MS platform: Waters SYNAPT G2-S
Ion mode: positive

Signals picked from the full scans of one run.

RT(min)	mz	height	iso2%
3.16	473.052	9.2e2	-
3.16	151.112	8.3e2	-
3.16	137.060	7.9e2	-
3.16	105.070	7.3e2	-
3.16	1132.436	6.8e2	-
3.16	161.060	4.5e2	-
3.16	217.050	3.3e2	-
3.18	269.136	7.7e2	-
3.18	260.102	7.1e2	-
3.18	265.082	5.4e2	-
3.18	245.045	5.0e2	-
3.18	199.021	4.9e2	-
3.18	211.133	4.9e2	-
3.18	159.029	4.2e2	-
3.18	220.067	4.1e2	-
3.18	121.065	3.9e2	-
3.18	394.150	3.7e2	-
3.18	257.082	2.9e2	-
3.20	240.159	1.9e3	-
3.20	259.096	1.9e3	-
3.20	376.222	6.7e2	-
3.20	165.128	5.4e2	-
3.20	457.112	3.9e2	-
3.21	156.066	6.2e3	-
3.21	163.112	5.2e3	-
3.21	121.102	3.2e3	-
3.21	110.060	2.5e3	-
3.21	135.117	1.6e3	-
3.21	260.125	1.5e3	-
3.21	192.138	9.9e2	-
3.21	119.086	7.4e2	-
3.21	145.102	7.1e2	-
3.21	173.133	5.6e2	-
3.21	294.111	5.4e2	-
3.21	350.163	5.3e2	-
3.21	372.147	3.4e2	-
3.23	287.196	1.7e3	-
3.23	191.143	1.4e3	-
3.26	235.133	1.5e3	-
3.26	217.123	1.1e3	-
3.26	106.065	1.0e3	-
3.26	136.922	6.8e2	-
3.26	207.138	6.3e2	-
3.26	189.127	6.2e2	-
3.26	275.125	5.4e2	-
3.26	225.147	5.3e2	-
3.26	191.107	5.0e2	-
3.26	177.948	4.8e2	-
3.26	351.016	4.0e2	-
3.26	171.115	3.4e2	-
3.28	507.113	4.0e3	-
3.28	412.142	2.8e3	-
3.28	396.110	2.2e3	-
3.28	266.139	1.8e3	-
3.28	149.096	8.1e2	-
3.28	331.081	7.5e2	-
3.28	220.079	6.5e2	-
3.28	411.128	4.4e2	-
3.29	255.065	3.5e3	-
3.29	459.128	3.5e3	-
3.29	181.123	2.1e3	-
3.29	147.117	5.8e2	-
3.29	210.149	4.2e2	-
3.29	241.162	3.6e2	-
3.29	139.112	3.4e2	-
3.29	137.133	2.9e2	-
3.31	415.164	2.7e3	-
3.31	227.059	2.3e3	-
3.31	287.091	1.1e3	-
3.31	477.103	1.0e3	-
3.31	242.082	9.6e2	-
3.31	280.152	7.2e2	-
3.31	325.026	5.9e2	-
3.31	258.170	5.7e2	-
3.31	233.077	5.0e2	-
3.31	243.032	3.8e2	-
3.31	301.071	3.7e2	-
3.31	257.135	3.2e2	-
3.33	211.094	1.4e3	-
3.33	161.060	9.3e2	-
3.33	133.065	4.7e2	-
3.33	325.086	4.3e2	-
3.33	379.170	3.9e2	-
3.33	397.147	3.4e2	-
3.33	354.228	3.1e2	-
3.33	199.181	2.9e2	-
3.35	197.128	4.9e3	-
3.35	261.121	3.2e3	-
3.35	221.129	8.4e2	-
3.35	209.049	6.8e2	-
3.35	466.170	4.1e2	-
3.35	153.056	3.8e2	-
3.35	307.117	3.1e2	-
3.35	265.140	3.0e2	-
3.35	272.063	2.9e2	-
3.36	460.210	1.5e3	-
3.36	358.222	9.8e2	-
3.36	226.144	9.2e2	-
3.36	180.139	4.5e2	-
3.36	223.132	3.4e2	-
